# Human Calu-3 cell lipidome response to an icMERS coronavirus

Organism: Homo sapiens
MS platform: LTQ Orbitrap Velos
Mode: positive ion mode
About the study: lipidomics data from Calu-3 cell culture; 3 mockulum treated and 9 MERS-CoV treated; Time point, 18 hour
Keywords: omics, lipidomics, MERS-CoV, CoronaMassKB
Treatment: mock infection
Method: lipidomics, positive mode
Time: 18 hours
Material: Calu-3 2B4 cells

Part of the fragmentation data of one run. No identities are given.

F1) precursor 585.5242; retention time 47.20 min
Low [up to 10%]: [141.130; 157.079; 159.083; 213.156; 225.056; 241.234; 345.310; 353.325; 473.310; 527.357]
Mid [10 to 30%]: [161.035; 185.118; 201.090; 203.084; 271.207; 281.222; 287.289; 299.291; 568.394]
High [30 to 70%]: [529.391; 567.389]
Top [over 70%]: [269.234]

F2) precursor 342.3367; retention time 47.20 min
Top [over 70%]: [282.316]

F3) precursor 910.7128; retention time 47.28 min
Low [up to 10%]: [115.131; 159.062; 169.130; 184.072; 193.854; 250.884; 258.194; 265.010; 285.024; 377.658; 434.044; 456.813; 475.858; 512.136; 588.420; 598.544; 650.514; 734.106; 834.179]
Mid [10 to 30%]: [284.023; 628.537]
Top [over 70%]: [283.019]

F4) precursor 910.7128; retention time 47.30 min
Low [up to 10%]: [265.004; 285.115; 371.169; 581.153; 627.598; 629.683; 647.754; 651.890; 668.652; 669.593; 711.970; 714.715; 755.453; 779.458; 848.944; 874.777]
Mid [10 to 30%]: [284.025; 628.495; 648.734; 649.636]
High [30 to 70%]: [282.952]
Top [over 70%]: [650.658]

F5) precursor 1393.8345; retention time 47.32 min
Mid [10 to 30%]: [366.173; 689.580; 704.915; 876.448; 931.758; 1043.611; 1248.993; 1308.528]
High [30 to 70%]: [409.130; 690.461; 716.569; 900.592; 977.783; 1053.957; 1143.686; 1149.769; 1190.783; 1295.885]
Top [over 70%]: [512.289; 732.512; 1246.789]

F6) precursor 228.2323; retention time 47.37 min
Low [up to 10%]: [63.001; 114.082; 115.049; 129.020; 135.057; 140.070; 150.031; 153.186; 154.130; 167.192; 212.192]
Mid [10 to 30%]: [108.041; 128.091; 158.023; 169.108; 170.150; 175.156; 182.215; 186.215; 193.167]
High [30 to 70%]: [210.239]
Top [over 70%]: [211.172]

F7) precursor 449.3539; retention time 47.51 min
Low [up to 10%]: [100.054; 151.016; 166.994; 307.190; 337.312; 391.472; 405.496; 432.481]
Mid [10 to 30%]: [85.049; 86.046; 99.053; 143.131; 148.970; 149.955; 308.237; 309.184; 431.457]
High [30 to 70%]: [142.086; 289.176]
Top [over 70%]: [141.057; 290.212; 291.180]

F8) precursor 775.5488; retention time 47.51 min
Low [up to 10%]: [203.810; 576.509; 590.529; 749.269]
Mid [10 to 30%]: [185.077; 339.290]
Top [over 70%]: [184.074]

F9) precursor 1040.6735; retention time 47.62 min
Low [up to 10%]: [389.080; 554.510; 565.429; 698.756; 878.605; 925.611; 938.618; 980.711; 1005.045; 1023.342]
Mid [10 to 30%]: [860.712]
High [30 to 70%]: [536.566]
Top [over 70%]: [1022.651]

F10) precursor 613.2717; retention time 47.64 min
Low [up to 10%]: [594.188]
Mid [10 to 30%]: [327.312; 340.038; 595.617]
High [30 to 70%]: [239.228]
Top [over 70%]: [596.307]

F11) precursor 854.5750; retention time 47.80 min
Mid [10 to 30%]: [388.425; 463.353; 532.294; 599.620; 669.671; 710.758; 712.814; 757.077; 768.534; 773.703; 794.771; 818.765; 819.700; 820.706]
High [30 to 70%]: [286.908; 655.704; 760.640; 837.617; 845.105]
Top [over 70%]: [184.063; 767.615; 836.720]

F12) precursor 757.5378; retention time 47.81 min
Low [up to 10%]: [98.984; 99.988; 105.072; 109.101; 168.107; 194.997; 214.084; 357.871; 538.951; 613.765; 621.212]
Mid [10 to 30%]: [185.077; 186.077; 265.252]
High [30 to 70%]: [155.011]
Top [over 70%]: [184.074; 339.290]

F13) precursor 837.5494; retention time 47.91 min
Low [up to 10%]: [136.835; 162.974; 170.872; 185.076; 194.079; 234.807; 356.684; 366.316; 443.318; 481.177; 641.319; 642.664; 652.302; 788.586]
Mid [10 to 30%]: [339.287; 345.183; 652.541]
Top [over 70%]: [184.074]

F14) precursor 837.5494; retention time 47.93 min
Low [up to 10%]: [184.050; 345.294; 401.290; 481.028; 577.573; 581.540; 626.769; 639.005; 651.752; 662.276; 749.614; 759.644; 778.631; 779.792; 820.683; 828.374]
Mid [10 to 30%]: [763.520]
High [30 to 70%]: [499.256; 819.642]
Top [over 70%]: [652.610]

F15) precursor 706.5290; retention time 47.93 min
Low [up to 10%]: [125.000]
Mid [10 to 30%]: [185.077; 186.078]
Top [over 70%]: [184.074]

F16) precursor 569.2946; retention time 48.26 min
Mid [10 to 30%]: [401.107; 513.232]
Top [over 70%]: [457.170]

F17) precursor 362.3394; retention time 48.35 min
Low [up to 10%]: [255.932]
Top [over 70%]: [362.340]

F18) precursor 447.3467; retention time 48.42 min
Mid [10 to 30%]: [85.044; 99.030; 148.923; 307.150]
High [30 to 70%]: [141.021]
Top [over 70%]: [289.063]

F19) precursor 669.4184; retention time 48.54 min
Low [up to 10%]: [222.922; 331.211; 340.023; 469.455; 475.516; 528.482; 564.602; 599.378; 605.681]
Mid [10 to 30%]: [295.231; 311.341; 513.271; 540.397; 544.513; 609.513; 613.192; 623.988; 624.819; 633.531; 652.364]
High [30 to 70%]: [651.482]
Top [over 70%]: [611.488]

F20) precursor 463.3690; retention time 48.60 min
Mid [10 to 30%]: [86.099; 100.127; 165.011; 308.265; 322.232; 323.229; 403.317]
High [30 to 70%]: [85.062; 142.081; 155.040; 156.115; 289.270; 303.115; 304.213; 309.272; 351.303; 446.424]
Top [over 70%]: [141.048; 290.174; 291.132; 305.183; 445.467]

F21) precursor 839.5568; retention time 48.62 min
Low [up to 10%]: [324.076; 403.490; 556.527; 579.708; 601.456; 638.507; 763.654; 781.440; 823.596]
Mid [10 to 30%]: [184.046; 483.314; 499.318; 578.772; 626.703; 627.895; 653.568; 654.762; 656.425; 780.576; 822.802]
High [30 to 70%]: [501.308]
Top [over 70%]: [821.693]

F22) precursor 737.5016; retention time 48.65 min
Low [up to 10%]: [186.142; 194.911; 257.311; 379.303; 481.374; 549.763; 656.922; 675.777; 710.871]
Mid [10 to 30%]: [185.036; 311.358; 595.891; 639.614; 678.544; 679.596; 719.254; 720.567]
High [30 to 70%]: [184.040; 552.576; 677.595; 719.857]
Top [over 70%]: [596.572]

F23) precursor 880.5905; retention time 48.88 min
Low [up to 10%]: [183.991; 437.139; 463.439; 513.157; 536.632; 537.660; 538.505; 556.669; 583.560; 603.604; 609.481; 630.883; 719.644; 820.830; 822.705; 837.707; 860.907; 863.598]
Mid [10 to 30%]: [625.377; 821.903]
High [30 to 70%]: [862.752]
Top [over 70%]: [287.000]

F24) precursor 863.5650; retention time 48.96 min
Low [up to 10%]: [678.598]
Mid [10 to 30%]: [265.252; 339.247; 435.402; 518.509; 525.311; 538.732; 602.862; 701.450; 803.763; 805.758; 846.316]
High [30 to 70%]: [436.519; 519.590; 520.606; 521.644; 537.539; 539.623; 581.327]
Top [over 70%]: [603.632; 652.643; 845.541]

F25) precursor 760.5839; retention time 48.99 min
Low [up to 10%]: [496.346; 701.663; 742.769; 743.617]
Mid [10 to 30%]: [522.363; 575.542]
Top [over 70%]: [183.967]

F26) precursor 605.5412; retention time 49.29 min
Low [up to 10%]: [135.006; 136.048; 163.113; 249.250; 324.311; 348.429; 588.530]
Mid [10 to 30%]: [149.041; 151.173; 247.259; 248.231; 321.335; 322.351; 323.323; 530.717; 547.444; 549.406]
High [30 to 70%]: [267.290; 531.596; 587.543]
Top [over 70%]: [265.220; 266.226]

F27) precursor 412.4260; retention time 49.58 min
Low [up to 10%]: [301.170]
Mid [10 to 30%]: [395.462]
Top [over 70%]: [394.393]

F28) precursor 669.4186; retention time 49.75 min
Low [up to 10%]: [305.185; 340.092; 391.273; 423.259; 488.689; 491.283; 494.839; 495.564; 499.061; 591.677; 612.221; 613.745; 624.462; 633.651; 641.901]
Mid [10 to 30%]: [250.248; 489.464; 507.617; 609.610; 652.571]
High [30 to 70%]: [651.436]
Top [over 70%]: [611.362]

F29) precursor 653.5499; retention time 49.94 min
Low [up to 10%]: [158.972; 183.112; 227.124; 295.133; 579.550; 597.493]
Mid [10 to 30%]: [142.944; 144.896; 157.004; 171.003; 173.064; 185.037; 199.063; 201.062; 213.036; 267.163; 313.242]
High [30 to 70%]: [341.272; 367.294; 369.233; 387.156]
Top [over 70%]: [653.544]

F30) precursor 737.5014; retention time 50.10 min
Low [up to 10%]: [125.000; 299.144; 299.180; 317.154; 345.185; 549.316]
Mid [10 to 30%]: [185.077; 327.175]
High [30 to 70%]: [639.441]
Top [over 70%]: [184.074]

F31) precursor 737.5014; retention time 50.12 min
Low [up to 10%]: [185.084; 481.358; 482.520; 483.508; 552.655; 719.683]
Mid [10 to 30%]: [183.959; 679.516]
Top [over 70%]: [639.547]

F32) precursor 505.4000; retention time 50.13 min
Low [up to 10%]: [140.094; 167.067; 175.131; 288.227; 299.370; 341.355; 365.421; 405.935; 417.436; 429.343; 431.511; 433.519; 445.386; 447.540; 460.504; 463.475; 477.529; 486.419; 489.492]
Mid [10 to 30%]: [488.366; 497.160]
Top [over 70%]: [487.490]

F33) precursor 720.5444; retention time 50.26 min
Low [up to 10%]: [359.305; 535.653; 621.540; 702.684]
Mid [10 to 30%]: [185.027; 185.996; 362.284]
Top [over 70%]: [184.020]

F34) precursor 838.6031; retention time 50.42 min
Low [up to 10%]: [651.679; 780.671; 820.732]
Mid [10 to 30%]: [627.671; 652.701]
Top [over 70%]: [653.665]

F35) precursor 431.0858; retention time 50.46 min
Low [up to 10%]: [318.948; 320.922; 344.065; 359.007; 360.130]
Mid [10 to 30%]: [341.076; 342.043; 361.034]
Top [over 70%]: [343.036]

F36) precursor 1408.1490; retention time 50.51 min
Low [up to 10%]: [685.668; 686.712; 717.686; 718.695]
Mid [10 to 30%]: [705.623; 888.671]
High [30 to 70%]: [886.768]
Top [over 70%]: [703.722; 704.656; 887.719]

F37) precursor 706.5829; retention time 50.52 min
Low [up to 10%]: [125.000; 187.081]
Mid [10 to 30%]: [185.077; 186.078]
Top [over 70%]: [184.074]

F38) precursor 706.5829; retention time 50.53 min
Low [up to 10%]: [187.041; 687.635]
Mid [10 to 30%]: [185.985; 688.671]
High [30 to 70%]: [184.987]
Top [over 70%]: [183.990]

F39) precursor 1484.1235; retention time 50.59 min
Low [up to 10%]: [685.727; 717.757; 718.722; 794.649; 795.715; 1425.248]
High [30 to 70%]: [703.679; 704.665; 781.647]
Top [over 70%]: [780.640; 963.677; 964.713]

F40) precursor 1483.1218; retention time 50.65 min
Low [up to 10%]: [717.679; 794.619]
High [30 to 70%]: [703.608]
Top [over 70%]: [780.590; 963.634]

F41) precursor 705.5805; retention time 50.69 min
Low [up to 10%]: [186.042; 686.604]
Mid [10 to 30%]: [185.028; 687.669]
Top [over 70%]: [184.020]

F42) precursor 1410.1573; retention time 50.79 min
Low [up to 10%]: [686.696; 687.672; 707.602; 718.694; 719.584; 720.686]
Mid [10 to 30%]: [886.692; 890.702]
High [30 to 70%]: [703.593; 706.602; 887.687; 889.652]
Top [over 70%]: [704.639; 705.622; 888.651]

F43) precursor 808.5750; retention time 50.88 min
Low [up to 10%]: [186.004; 623.647; 650.603; 654.617; 726.165; 749.578; 791.676]
Mid [10 to 30%]: [184.991; 726.767]
Top [over 70%]: [183.985]

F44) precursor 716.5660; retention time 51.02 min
Low [up to 10%]: [185.043; 518.654; 554.668; 619.620; 699.608]
Mid [10 to 30%]: [536.638; 575.611]
High [30 to 70%]: [183.979]
Top [over 70%]: [698.614]

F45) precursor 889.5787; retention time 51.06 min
Low [up to 10%]: [306.381; 317.063; 431.089; 441.238; 465.466; 742.898; 764.546; 798.132; 804.302; 825.314]
Mid [10 to 30%]: [289.252; 341.303; 345.279; 629.548]
Top [over 70%]: [184.073]

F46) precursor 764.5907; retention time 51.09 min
Low [up to 10%]: [577.593; 578.609]
Mid [10 to 30%]: [183.986; 666.518]
High [30 to 70%]: [579.604]
Top [over 70%]: [623.588; 706.592]

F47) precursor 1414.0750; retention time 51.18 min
Low [up to 10%]: [722.639; 889.631; 890.677; 1354.078]
Mid [10 to 30%]: [708.575; 720.682; 721.655]
Top [over 70%]: [706.717; 707.608]

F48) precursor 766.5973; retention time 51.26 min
Low [up to 10%]: [186.078; 337.272; 338.277]
Mid [10 to 30%]: [146.982; 185.077; 561.489; 625.512; 668.460; 707.464]
High [30 to 70%]: [583.471]
Top [over 70%]: [184.074]

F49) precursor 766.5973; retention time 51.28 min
Low [up to 10%]: [341.384; 375.361; 392.392; 579.615; 581.741; 584.562; 623.658; 624.610; 669.583; 749.568]
Mid [10 to 30%]: [183.992; 583.531; 668.493]
Top [over 70%]: [625.563; 707.504; 708.618]

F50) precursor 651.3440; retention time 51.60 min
Low [up to 10%]: [367.383; 371.076; 595.562; 631.623; 632.675]
Mid [10 to 30%]: [277.238; 341.318; 633.676]
High [30 to 70%]: [322.002]
Top [over 70%]: [295.271; 634.338]

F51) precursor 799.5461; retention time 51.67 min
Low [up to 10%]: [339.280; 341.321; 433.293; 443.287; 487.329; 600.647; 614.673]
Mid [10 to 30%]: [781.635]
High [30 to 70%]: [459.278]
Top [over 70%]: [461.278]

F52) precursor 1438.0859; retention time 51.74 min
Low [up to 10%]: [889.693; 915.627; 1379.014]
Mid [10 to 30%]: [720.630; 746.626]
Top [over 70%]: [706.601; 732.598]

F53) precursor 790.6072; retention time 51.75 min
Low [up to 10%]: [603.601; 604.601; 692.597; 772.532]
Mid [10 to 30%]: [183.967; 649.544]
High [30 to 70%]: [605.589]
Top [over 70%]: [732.579]

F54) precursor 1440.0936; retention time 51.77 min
Low [up to 10%]: [722.661; 748.688; 889.688; 890.699; 915.708; 916.705; 1380.031; 1381.115]
Mid [10 to 30%]: [708.609; 720.659; 721.652; 734.619; 746.665; 747.671]
Top [over 70%]: [706.665; 707.628; 732.678; 733.629]

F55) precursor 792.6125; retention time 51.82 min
Low [up to 10%]: [186.078; 587.504; 607.552; 651.528; 694.468]
Mid [10 to 30%]: [146.982; 185.077; 609.487; 733.479]
Top [over 70%]: [184.074]

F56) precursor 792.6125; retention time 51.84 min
Low [up to 10%]: [605.632; 606.676; 607.716; 609.558; 694.611; 732.697; 774.652]
Mid [10 to 30%]: [183.984; 651.616]
High [30 to 70%]: [733.600]
Top [over 70%]: [734.641]

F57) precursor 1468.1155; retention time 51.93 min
Low [up to 10%]: [98.984; 99.894; 171.221; 172.086; 206.900; 210.264; 291.286; 397.400; 488.348; 553.239; 746.405; 856.083; 910.869; 1142.889; 1326.274]
Mid [10 to 30%]: [125.000; 185.077; 186.078]
Top [over 70%]: [184.074]

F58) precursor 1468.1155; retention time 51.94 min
Low [up to 10%]: [746.640; 916.822; 917.768; 918.762; 919.781; 1408.271; 1409.216]
Mid [10 to 30%]: [732.652; 736.600; 747.619; 748.637; 749.743]
High [30 to 70%]: [735.625]
Top [over 70%]: [733.632; 734.638]

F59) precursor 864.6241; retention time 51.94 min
Low [up to 10%]: [117.113; 124.993; 136.917; 256.263; 263.032; 289.820; 302.304; 341.939; 490.336; 504.519; 560.078; 597.410; 612.964; 653.559; 679.570; 816.726; 853.613]
Mid [10 to 30%]: [184.073; 266.284; 284.295; 540.538]
Top [over 70%]: [522.524]

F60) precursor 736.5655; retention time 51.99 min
Low [up to 10%]: [125.000; 188.083]
Mid [10 to 30%]: [187.082]
High [30 to 70%]: [185.077; 186.078]
Top [over 70%]: [184.074]
